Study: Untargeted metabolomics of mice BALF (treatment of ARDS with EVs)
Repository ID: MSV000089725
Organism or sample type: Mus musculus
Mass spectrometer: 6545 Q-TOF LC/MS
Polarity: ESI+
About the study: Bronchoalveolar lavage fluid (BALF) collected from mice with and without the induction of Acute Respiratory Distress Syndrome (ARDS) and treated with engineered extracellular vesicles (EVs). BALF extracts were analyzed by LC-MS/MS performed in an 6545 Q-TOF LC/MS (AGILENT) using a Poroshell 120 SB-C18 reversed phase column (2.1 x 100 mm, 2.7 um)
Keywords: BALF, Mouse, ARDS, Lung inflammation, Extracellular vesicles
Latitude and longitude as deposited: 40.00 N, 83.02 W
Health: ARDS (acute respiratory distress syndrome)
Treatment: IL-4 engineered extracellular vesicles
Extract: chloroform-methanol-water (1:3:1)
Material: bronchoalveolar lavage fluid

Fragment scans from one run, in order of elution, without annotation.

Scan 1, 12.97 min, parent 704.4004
mz = [89.058, 155.097, 177.108, 276.154, 309.190, 316.858, 477.939, 604.908, 605.163, 624.704, 639.345, 656.476, 697.715, 698.411, 699.079, 699.467, 702.380, 704.400]
RelativeIntensity = [1, 1, 2, 1, 1, 2, 1, 1, 1, 1, 1, 1, 2, 1, 2, 2, 2, 100]

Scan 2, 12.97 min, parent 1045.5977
mz = [1044.600, 1045.096, 1045.253, 1045.372, 1045.444, 1045.597, 1045.825, 1045.924, 1045.979]
RelativeIntensity = [1, 100, 3, 1, 1, 79, 1, 1, 1]

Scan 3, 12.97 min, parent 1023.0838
mz = [1022.316, 1022.580, 1022.736, 1022.887, 1023.083, 1023.308, 1023.371, 1023.474, 1023.580]
RelativeIntensity = [1, 93, 3, 4, 100, 1, 1, 3, 66]

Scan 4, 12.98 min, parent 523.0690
mz = [89.060, 102.068, 133.085, 177.109, 212.129, 221.137, 234.147, 243.149, 265.164, 279.841, 280.174, 287.177, 298.169, 309.187, 324.203, 397.244, 452.763, 474.286, 485.291, 501.028, 504.298, 523.070]
RelativeIntensity = [3, 2, 3, 2, 2, 7, 2, 4, 4, 2, 2, 2, 2, 2, 2, 3, 2, 2, 2, 1, 2, 100]

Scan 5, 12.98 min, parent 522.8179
mz = [89.058, 133.086, 221.137, 243.150, 265.165, 276.157, 279.817, 279.838, 280.180, 287.174, 323.860, 353.213, 375.230, 397.262, 399.094, 419.258, 441.945, 455.937, 485.293, 489.232, 500.806, 522.816]
RelativeIntensity = [2, 7, 3, 5, 2, 2, 2, 2, 1, 3, 1, 2, 4, 2, 1, 2, 1, 2, 2, 1, 1, 100]

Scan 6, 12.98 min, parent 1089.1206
mz = [290.944, 1049.169, 1069.094, 1089.120]
RelativeIntensity = [1, 1, 1, 100]

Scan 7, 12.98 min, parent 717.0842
mz = [89.060, 168.110, 221.134, 589.317, 591.913, 592.445, 668.117, 696.718, 696.762, 697.050, 702.681, 707.085, 710.754, 711.731, 712.070, 712.724, 713.674, 717.083]
RelativeIntensity = [1, 1, 1, 1, 1, 2, 1, 2, 2, 1, 1, 2, 1, 1, 1, 2, 2, 100]

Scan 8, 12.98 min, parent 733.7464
mz = [98.131, 655.888, 712.077, 719.391, 721.891, 725.148, 725.678, 726.063, 726.109, 727.429, 730.084, 731.299, 733.746]
RelativeIntensity = [1, 1, 1, 1, 1, 1, 1, 1, 1, 1, 1, 1, 100]

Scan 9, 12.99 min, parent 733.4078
mz = [487.361, 651.521, 676.497, 686.220, 700.063, 724.728, 726.427, 728.027, 728.329, 729.852, 733.410]
RelativeIntensity = [1, 1, 1, 1, 1, 2, 1, 2, 2, 2, 100]

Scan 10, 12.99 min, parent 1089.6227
mz = [1087.296, 1089.622]
RelativeIntensity = [1, 100]

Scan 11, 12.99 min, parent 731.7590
mz = [133.082, 144.073, 247.130, 323.848, 435.225, 628.325, 654.927, 681.785, 697.308, 711.397, 712.111, 718.701, 722.488, 723.405, 726.057, 731.758]
RelativeIntensity = [1, 1, 2, 1, 1, 2, 1, 2, 2, 1, 1, 1, 1, 1, 1, 100]

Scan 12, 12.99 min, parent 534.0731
mz = [89.058, 133.085, 155.097, 165.085, 177.111, 265.161, 279.837, 295.822, 309.193, 323.857, 353.221, 375.232, 383.237, 389.897, 426.928, 438.390, 441.937, 455.945, 485.797, 500.309, 529.057, 534.073]
RelativeIntensity = [3, 1, 2, 1, 2, 2, 1, 1, 1, 2, 2, 1, 2, 2, 2, 1, 1, 2, 1, 2, 2, 100]
